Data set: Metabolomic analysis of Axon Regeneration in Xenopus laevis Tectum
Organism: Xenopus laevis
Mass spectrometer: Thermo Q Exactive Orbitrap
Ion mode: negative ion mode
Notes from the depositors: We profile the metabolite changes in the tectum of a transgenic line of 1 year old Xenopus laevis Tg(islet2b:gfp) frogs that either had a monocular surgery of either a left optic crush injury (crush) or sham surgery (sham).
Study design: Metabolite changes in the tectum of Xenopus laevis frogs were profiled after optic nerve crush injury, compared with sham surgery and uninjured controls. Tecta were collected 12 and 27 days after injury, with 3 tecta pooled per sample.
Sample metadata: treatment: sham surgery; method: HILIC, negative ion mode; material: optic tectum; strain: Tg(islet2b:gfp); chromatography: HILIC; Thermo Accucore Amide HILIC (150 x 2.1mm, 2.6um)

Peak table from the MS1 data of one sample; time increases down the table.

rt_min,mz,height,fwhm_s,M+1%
12.57,241.7582,5.4e4,13,-
12.57,239.7605,3.2e4,28,-
12.59,132.8992,7.6e4,6,-
12.59,231.0710,5.0e4,19,-
12.61,80.9736,4.8e5,18,-
12.61,174.0941,4.0e5,27,-
12.61,209.9488,3.3e5,6,14
12.61,201.1224,2.9e5,71,-
12.61,135.9701,2.9e5,6,-
12.61,156.0559,2.7e5,5,-
12.61,192.8912,1.7e5,4,-
12.61,230.0073,1.7e5,4,-
12.61,132.9534,1.4e5,12,-
12.61,168.9120,1.3e5,6,-
12.61,230.9148,1.3e5,5,-
12.61,182.8788,8.4e4,4,-
12.61,391.1896,6.9e4,7,34
12.61,232.9120,4.5e4,27,-
12.61,220.8142,3.3e4,27,-
12.63,135.8939,5.3e5,4,-
12.63,140.9119,5.2e5,5,-
12.63,130.9563,3.7e5,8,-
12.63,166.9149,2.2e5,4,-
12.63,137.8909,1.9e5,5,-
12.63,232.0043,6.3e4,6,-
12.63,192.8541,5.3e4,15,-
12.63,377.1378,5.3e4,6,-
12.64,192.9582,9.8e4,9,-
12.64,187.0095,9.5e4,14,-
12.64,170.9105,6.7e4,9,-
12.64,118.9251,3.5e4,12,-
12.66,203.9469,2.8e5,8,-
12.66,217.9627,2.5e5,8,-
12.66,102.9557,2.4e5,8,-
12.66,213.8796,2.0e5,8,-
12.66,217.0029,1.4e5,7,-
12.66,172.9935,1.2e5,8,-
12.66,204.9438,1.0e5,8,-
12.66,234.9759,7.2e4,14,-
12.66,142.9744,6.9e4,8,-
12.66,173.9725,4.7e4,5,-
12.66,299.8665,3.7e4,10,-
12.66,201.0252,3.5e4,10,-
12.66,243.7554,3.4e4,28,-
12.66,172.0717,3.3e4,30,-
12.68,172.0270,4.6e4,12,-
12.70,135.0749,2.3e5,5,-
12.70,109.0396,1.1e5,12,-
12.70,107.0240,5.8e4,7,-
12.70,93.0082,5.4e4,7,-
12.70,138.0663,4.5e4,8,-
12.70,131.9147,3.6e4,10,-
12.70,110.0349,3.3e4,10,-
12.71,235.0837,4.5e5,15,-
12.71,132.8669,4.4e5,10,-
12.71,99.9247,3.6e5,13,-
12.71,258.0469,3.4e5,15,-
12.71,135.8939,2.7e5,4,-
12.71,105.9594,2.4e5,6,-
12.71,174.9555,2.4e5,6,-
12.71,132.9225,1.6e5,10,-
12.71,219.8452,1.6e5,6,-
12.71,203.7988,1.4e5,14,-
12.71,179.8918,1.0e5,8,-
12.71,134.0350,7.3e4,12,-
12.71,231.9785,6.9e4,8,-
12.71,122.0349,5.2e4,7,-
12.71,108.0192,4.4e4,12,-
12.71,125.0346,4.2e4,7,-
12.71,136.0507,4.0e4,8,-
12.71,270.0656,3.8e4,17,-
12.71,107.0352,3.4e4,8,-
12.73,164.8388,5.1e5,17,-
12.73,172.0837,4.7e5,16,-
12.73,165.8368,2.5e5,15,-
12.73,156.0560,2.4e5,14,-
12.73,187.1066,2.1e5,69,-
12.73,166.8359,1.6e5,9,-
12.73,189.9207,1.2e5,13,-
12.73,191.8583,8.8e4,9,-
12.73,259.8237,3.8e4,6,-
12.73,181.8889,3.6e4,7,-
12.75,203.8956,5.8e4,18,-
12.75,156.8948,5.1e4,47,-
12.75,132.0557,4.5e4,6,-
12.75,205.8927,4.4e4,29,-
12.75,164.0458,3.4e4,12,-
12.76,130.9563,3.6e5,7,-
12.76,173.8849,3.9e4,53,-
12.78,143.1069,2.2e5,14,-
12.78,194.8512,4.8e4,18,-
12.80,132.8993,2.4e5,6,-
12.80,135.9701,2.3e5,12,-
12.80,132.9534,1.4e5,8,-
12.80,211.9464,5.0e4,27,-
12.83,188.9713,6.7e5,6,-
12.83,135.8939,5.9e5,7,-
12.83,202.9871,4.7e5,7,-
12.83,203.9469,3.7e5,24,-
12.83,132.9225,3.2e5,6,-
12.83,217.9627,3.1e5,7,-
12.83,213.8796,2.9e5,4,-
12.83,174.9554,2.5e5,4,-
12.83,105.9593,2.5e5,4,-
12.83,173.8285,2.4e5,12,-
12.83,258.8193,2.2e5,4,-
12.83,256.8222,2.2e5,4,-
12.83,137.8909,2.0e5,12,-
12.83,253.8270,2.0e5,5,-
12.83,261.8136,1.6e5,4,-
12.83,197.8028,1.5e5,6,-
12.83,219.8452,1.4e5,4,-
12.83,172.9935,1.3e5,7,-
12.83,217.0028,1.3e5,6,-
12.83,179.8918,1.3e5,6,-
12.83,197.8038,1.2e5,10,-
12.83,187.0094,1.2e5,7,-
12.83,189.9311,1.2e5,23,-
12.83,221.8423,1.1e5,5,-
12.83,170.8328,1.1e5,47,-
12.83,191.8583,1.0e5,30,-
12.83,195.8054,9.8e4,7,-
12.83,171.8599,9.8e4,38,-
12.83,172.0638,9.4e4,8,-
12.83,260.8163,8.3e4,4,-
12.83,172.1090,7.4e4,8,-
12.83,142.9744,7.4e4,20,-
12.83,191.8562,6.5e4,25,-
12.83,218.9596,5.5e4,5,-
12.83,172.1109,5.5e4,4,-
12.83,100.9248,5.0e4,19,-
12.83,145.9305,4.5e4,19,-
12.83,133.9227,3.6e4,10,-
12.83,146.9269,3.5e4,5,-
12.83,145.9259,3.2e4,12,-
12.85,145.9409,6.0e4,8,-
12.85,225.0616,4.5e4,53,-
12.85,162.9648,3.4e4,22,-
12.85,192.9285,3.3e4,7,-
12.87,102.9557,2.8e5,12,-
12.87,182.9296,1.9e5,27,-
12.87,154.8978,9.7e4,27,-
12.87,170.9106,6.7e4,25,-
12.89,157.9075,7.2e4,27,-
12.89,194.8137,6.0e4,35,-
12.90,106.0400,5.0e5,6,-
12.90,130.9563,3.5e5,6,-
12.90,148.8630,5.8e4,20,-
12.92,142.9090,3.8e5,20,-
12.92,83.0239,3.6e5,6,-
12.92,105.0447,2.3e5,13,-
12.92,108.9009,1.4e5,9,-
12.94,190.8941,6.5e5,8,-
12.94,156.0559,1.7e5,4,-
12.96,155.9104,1.0e5,48,-
12.97,157.8619,1.2e5,19,-
12.97,197.8028,9.7e4,4,-
12.97,172.1107,9.0e4,4,-
12.97,168.9136,8.8e4,36,-
12.97,184.9268,7.6e4,40,-
12.97,172.1178,6.2e4,20,-
12.97,176.8360,5.7e4,26,-
12.97,151.8734,5.7e4,23,-
12.97,193.8535,4.6e4,30,-
12.97,157.9002,3.3e4,8,-
12.99,172.0836,4.9e5,27,-
12.99,82.9707,2.6e5,24,-
13.01,127.0003,7.3e5,5,-
13.01,119.0340,6.6e5,62,-
13.01,131.0354,3.4e4,73,-
13.03,102.9557,2.4e5,10,-
13.03,116.0029,2.0e5,4,-
13.03,117.9999,1.4e5,4,-
13.03,162.9817,9.3e4,5,-
13.03,178.9768,7.0e4,9,-
13.03,163.9879,6.4e4,3,-
13.03,199.0351,5.5e4,6,-
13.04,83.0239,4.0e5,5,-
13.04,130.9564,3.5e5,10,-
13.06,132.8993,6.7e5,7,-
13.06,132.8669,5.9e5,13,-
13.06,154.8680,1.3e5,39,-
13.06,173.0938,8.9e4,17,-
13.08,155.8649,6.5e5,49,-
13.08,137.8910,5.0e5,5,-
13.08,173.8285,3.2e5,10,-
13.08,160.8413,2.5e5,13,-
13.08,186.8637,2.0e5,21,-
13.08,189.8610,1.9e5,24,-
13.08,132.9534,1.5e5,13,-
13.08,169.8630,1.5e5,39,-
13.08,188.8607,1.2e5,34,-
13.08,159.9567,8.9e4,36,-
13.08,174.9555,8.6e4,7,-
13.08,211.8237,6.5e4,97,-
13.08,216.8537,6.1e4,19,-
13.08,179.0555,4.6e4,39,-
13.08,173.9726,4.2e4,23,-
13.08,199.7997,3.7e4,12,-
13.10,172.0836,4.8e5,15,-
13.10,108.9009,2.0e5,8,-
13.10,183.9198,3.6e4,17,-
13.11,146.8660,1.6e5,46,-
13.13,140.9119,6.0e5,19,-
13.13,140.9853,4.4e5,13,-
13.13,182.9881,2.4e5,46,-
13.13,144.8689,1.9e5,45,-
13.13,204.8251,3.4e4,52,-
13.15,137.8910,5.2e5,7,-
13.15,156.0560,2.2e5,5,-
13.15,96.9590,5.6e4,38,-
13.17,179.9023,6.6e4,34,-
13.20,135.9701,2.9e5,8,-
13.20,172.1474,4.1e4,35,-
13.20,356.0846,3.7e4,37,-
13.22,83.0239,6.1e5,4,-
13.22,116.0029,1.5e5,4,-
13.22,109.0397,1.2e5,4,-
13.22,84.0079,7.4e4,9,-
13.22,99.0188,6.2e4,7,-
13.22,134.0351,5.6e4,10,-
13.22,136.0507,4.6e4,10,-
13.22,125.0347,3.7e4,14,-
13.22,222.0852,3.5e4,113,-
13.22,114.0185,3.3e4,12,-
13.24,377.1379,4.2e4,39,-
13.25,132.8993,7.0e5,10,-
13.25,94.9239,6.7e5,26,-
13.25,167.9311,5.7e5,29,-
13.25,193.8152,4.4e5,14,-
13.25,182.0221,4.2e5,25,-
13.25,194.9055,3.5e5,49,-
13.25,156.0560,2.5e5,10,-
13.25,307.9905,1.3e5,21,-
13.25,196.0724,1.2e5,58,-
13.25,228.9941,9.4e4,50,-
13.25,126.9040,4.3e4,30,-
13.25,170.9105,3.7e4,4,-
13.27,105.0447,2.5e5,10,-
13.27,160.8412,1.4e5,20,-
13.29,82.9707,3.1e5,7,-
13.29,143.1069,2.6e5,28,-
13.29,130.8882,6.0e4,62,-
13.29,135.0303,5.2e4,23,-
13.29,186.8864,3.9e4,36,-
13.29,174.9554,3.9e4,9,-
13.31,108.9009,3.1e5,14,-
13.31,102.9557,2.4e5,17,-
13.31,193.9180,1.1e5,34,-
13.31,185.8861,6.9e4,35,-
13.31,118.9258,5.0e4,27,-
13.31,208.8451,5.0e4,43,-
13.31,127.0391,3.3e4,12,-
13.32,116.9714,1.4e5,35,-
13.32,136.1066,7.8e4,110,-
13.32,131.0705,4.1e4,13,-
13.32,170.9103,3.6e4,12,-
13.34,127.0003,5.2e5,10,-
13.34,137.8909,4.0e5,3,-
13.34,217.0297,6.3e4,75,-
13.36,134.8640,5.3e5,13,-
13.38,182.0220,5.7e5,16,-
13.38,142.9090,5.1e5,22,-
13.38,130.9564,4.0e5,35,-
13.38,159.9385,1.2e5,21,-
13.38,300.9268,3.9e4,5,-
13.38,172.0663,3.7e4,12,-
13.38,213.0170,3.6e4,30,-
13.41,193.8152,2.2e5,12,-
13.41,142.9741,4.0e4,12,-
13.43,167.9311,6.0e5,21,-
13.43,137.8909,4.2e5,12,-
13.43,156.0560,2.4e5,12,-
13.43,192.8913,2.3e5,26,-
13.43,162.8382,9.9e4,6,-
13.43,165.8368,8.4e4,5,-
13.43,183.9198,5.3e4,13,-
13.43,126.9040,4.2e4,14,-
13.43,298.9434,3.6e4,16,-
13.45,132.9534,1.4e5,5,-
13.45,173.0938,9.1e4,24,-
13.46,94.9239,7.2e5,21,-
13.46,172.0835,4.8e5,17,-
13.48,143.1069,2.6e5,14,-
13.48,109.0397,1.3e5,6,-
13.48,107.0240,5.1e4,9,-
13.48,132.0558,4.0e4,7,-
13.48,122.0350,3.9e4,9,-
13.48,108.0192,3.7e4,15,-
13.48,162.0860,3.2e4,70,-
13.52,132.9534,1.5e5,15,-
13.52,84.0079,7.8e4,9,-
13.52,99.0188,6.5e4,10,-
13.52,93.0082,4.5e4,9,-
13.52,100.0029,3.5e4,89,-
13.53,108.9009,3.8e5,14,-
13.53,101.0597,1.0e5,81,-
13.55,128.8912,6.6e4,59,-
13.55,172.1016,4.6e4,23,-
13.60,173.8285,7.1e5,8,-
13.60,193.8153,6.2e5,4,-
13.60,174.0941,6.1e5,52,-
13.60,127.0003,6.0e5,64,-
13.60,209.0679,5.7e5,7,-
13.60,116.9199,5.4e5,4,6
13.60,145.9228,4.9e5,4,6
13.60,201.1224,4.3e5,98,7
13.60,132.9226,4.2e5,4,-
13.60,156.0560,3.7e5,5,-
13.60,182.9881,3.3e5,38,-
13.60,187.1066,2.8e5,57,-
13.60,307.9905,2.8e5,4,-
13.60,381.1608,2.6e5,7,24
13.60,174.8390,2.6e5,4,-
13.60,99.9247,2.6e5,4,-
13.60,138.8892,2.5e5,4,-
13.60,113.9252,2.2e5,4,-
13.60,162.8382,2.2e5,5,-
13.60,160.8412,2.1e5,3,-
13.60,142.9282,2.1e5,4,-
13.60,211.0650,2.0e5,4,-
13.60,154.8680,1.9e5,4,-
13.60,207.8297,1.9e5,65,-
13.60,172.8420,1.9e5,18,-
13.60,209.8267,1.8e5,93,-
13.60,250.1119,1.8e5,7,-
13.60,117.9181,1.5e5,4,-
13.60,156.8652,1.5e5,4,-
13.60,157.8620,1.5e5,4,-
13.60,222.0803,1.5e5,6,-
13.60,105.9594,1.4e5,4,-
13.60,146.9211,1.3e5,4,-
13.60,293.0897,1.1e5,4,-
13.60,287.0848,1.1e5,5,-
13.60,309.9877,1.1e5,6,-
13.60,150.8888,1.0e5,6,-
13.60,151.8734,9.8e4,6,-
13.60,191.8583,9.8e4,12,-
13.60,196.8425,9.7e4,4,-
13.60,244.0959,9.4e4,84,-
13.60,165.8369,8.5e4,39,-
13.60,231.9785,8.3e4,93,-
13.60,175.8255,8.2e4,8,-
13.60,170.8328,8.0e4,26,-
13.60,179.8918,6.7e4,7,-
13.60,110.9990,6.1e4,4,-
13.60,270.0655,5.9e4,16,-
13.60,142.9743,5.7e4,7,-
13.60,316.8906,5.2e4,24,-
13.60,213.7841,5.1e4,9,-
13.60,198.8395,4.5e4,9,-
13.60,262.0339,4.5e4,51,-
13.60,118.8986,4.2e4,22,-
13.60,277.1309,4.0e4,7,-
13.64,106.0400,6.8e5,5,7
13.64,143.1069,2.6e5,9,-
13.64,102.9557,2.1e5,13,-
13.64,169.8734,7.1e4,8,-
13.64,221.7978,4.6e4,18,-
13.64,107.0352,4.1e4,13,-
13.64,125.0347,3.9e4,7,-
13.65,183.8891,1.2e5,23,-
13.65,135.0303,9.3e4,13,-
13.65,219.8007,8.7e4,42,-
13.65,195.9151,4.8e4,69,-
13.67,83.0239,5.1e5,5,-
13.67,207.9338,8.5e4,28,-
13.67,217.8036,6.9e4,48,-
13.67,149.9278,4.8e4,32,-
13.67,171.8703,4.2e4,17,-
13.67,173.9725,4.1e4,23,-
13.67,194.1031,3.4e4,19,-
13.67,145.9409,3.2e4,26,-
13.71,130.9564,4.3e5,24,-
13.71,82.9707,4.0e5,10,-
13.71,105.0447,3.0e5,18,-
13.71,91.0042,7.9e4,8,-
13.72,119.9460,4.4e5,54,-
13.72,132.8993,4.1e5,4,-
13.72,156.0559,2.4e5,6,-
13.72,143.1069,2.3e5,5,-
13.74,173.0842,6.1e5,7,-
13.74,102.9557,1.2e5,4,-
13.74,118.9258,6.8e4,25,-
13.76,182.0221,4.2e5,15,-
13.76,108.9009,4.0e5,19,-
13.76,137.8909,3.9e5,12,-
13.76,91.0049,3.5e4,14,-
13.79,167.9311,4.3e5,7,-
13.79,132.9534,1.5e5,7,-
13.81,132.9225,1.7e5,8,-
13.83,140.9852,3.9e5,24,-
13.83,83.0238,3.7e5,3,-
13.83,125.0347,4.6e4,22,-
13.83,163.9879,3.6e4,6,-
13.85,143.1069,2.6e5,5,-
13.85,109.0396,9.8e4,6,-
13.85,223.0499,4.5e4,85,-
13.86,114.0185,3.3e4,19,-
13.88,82.9707,3.7e5,5,-
